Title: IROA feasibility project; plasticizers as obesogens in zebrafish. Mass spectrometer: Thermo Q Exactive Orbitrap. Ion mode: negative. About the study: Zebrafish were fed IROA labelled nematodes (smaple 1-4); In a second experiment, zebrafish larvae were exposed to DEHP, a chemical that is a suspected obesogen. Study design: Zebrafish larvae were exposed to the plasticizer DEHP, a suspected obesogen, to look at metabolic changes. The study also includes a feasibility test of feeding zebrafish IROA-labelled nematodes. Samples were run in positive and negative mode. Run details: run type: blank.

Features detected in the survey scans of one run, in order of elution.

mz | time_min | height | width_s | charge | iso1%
187.134 | 9.89 | 8.3e3 | 2 | - | -
343.213 | 9.90 | 1.4e4 | 2 | 1 | 18
92.928 | 9.90 | 9.6e3 | 7 | - | -
172.868 | 9.90 | 5.9e3 | 10 | - | -
326.903 | 9.91 | 7.4e3 | 15 | - | -
90.999 | 9.94 | 1.1e4 | 15 | - | -
112.989 | 9.95 | 1.6e4 | 5 | - | -
100.961 | 9.95 | 6.7e3 | 8 | - | -
253.108 | 9.96 | 7.9e3 | 3 | - | -
213.055 | 9.97 | 7.3e3 | 2 | - | -
188.933 | 9.97 | 7.1e3 | 3 | - | -
241.108 | 9.98 | 2.0e4 | 2 | - | -
378.919 | 9.99 | 2.9e4 | 250 | - | -
150.002 | 9.99 | 8.5e3 | 6 | - | -
187.097 | 9.99 | 6.6e3 | 2 | - | -
136.932 | 9.99 | 5.4e3 | 3 | - | -
136.051 | 10.00 | 6.2e3 | 7 | - | -
155.071 | 10.00 | 6.8e3 | 3 | - | -
137.024 | 10.04 | 3.5e4 | 13 | - | -
173.118 | 10.04 | 1.6e4 | 3 | - | -
211.097 | 10.04 | 8.4e3 | 3 | - | -
112.999 | 10.05 | 2.7e4 | 6 | - | -
228.160 | 10.05 | 9.7e3 | 2 | - | -
171.103 | 10.05 | 2.2e4 | 3 | - | -
238.879 | 10.05 | 6.8e3 | 1 | - | -
136.051 | 10.05 | 6.5e3 | 2 | - | -
347.244 | 10.07 | 2.7e4 | 2 | 1 | 22
112.989 | 10.09 | 1.9e4 | 2 | - | -
121.944 | 10.10 | 7.6e3 | 13 | - | -
90.999 | 10.14 | 1.2e4 | 9 | - | -
78.958 | 10.14 | 1.1e4 | 25 | - | -
576.863 | 10.15 | 5.8e3 | 8 | - | -
488.895 | 10.15 | 5.4e3 | 5 | - | -
368.889 | 10.16 | 8.5e3 | 20 | - | -
251.096 | 10.16 | 6.3e3 | 2 | - | -
136.932 | 10.17 | 5.3e3 | 3 | - | -
92.025 | 10.18 | 2.0e4 | 24 | - | -
112.999 | 10.19 | 2.6e4 | 7 | - | -
89.024 | 10.19 | 1.4e4 | 62 | - | -
326.903 | 10.19 | 6.9e3 | 10 | - | -
